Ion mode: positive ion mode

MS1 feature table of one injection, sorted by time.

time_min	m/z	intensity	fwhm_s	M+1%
6.95	128.953	4.8e1	15	-
6.96	102.094	2.1e1	17	-
6.97	111.988	1.7e1	4	-
6.99	186.960	3.9e1	12	-
6.99	158.008	2.2e1	12	-
6.99	143.967	1.5e1	5	-
7.01	581.298	1.7e1	6	-
7.03	497.146	4.8e1	7	-
7.03	112.014	3.0e1	4	-
7.03	185.986	1.2e1	7	-
7.04	557.170	3.6e1	9	-
7.04	558.185	1.4e1	5	-
7.05	100.512	1.7e1	7	-
7.05	430.005	1.5e1	4	-
7.07	330.079	2.5e1	4	-
7.09	559.272	2.7e1	5	-
7.09	1705.432	1.6e1	5	-
7.10	712.214	4.0e1	4	-
7.10	100.507	1.6e1	4	-
7.11	374.295	6.1e1	9	-
7.12	621.432	2.3e1	2	-
7.13	362.136	1.5e1	5	-
7.14	213.151	5.2e1	5	-
7.14	196.147	3.8e1	5	-
7.14	384.161	3.2e1	7	-
7.14	133.102	2.6e1	5	-
7.14	167.147	2.2e1	5	-
7.14	114.972	1.3e1	6	-
7.15	267.073	4.0e1	4	-
7.15	311.233	3.7e1	4	-
7.15	1091.511	2.5e1	5	-
7.15	150.139	1.3e1	4	-
7.15	311.225	4.3e1	7	-
7.15	585.425	2.4e1	7	-
7.16	558.154	1.6e1	3	-
7.16	706.379	1.3e1	2	-
7.17	163.045	2.0e1	5	-
7.17	111.981	1.9e1	8	-
7.18	235.170	3.7e1	5	-
7.18	716.391	2.5e1	6	-
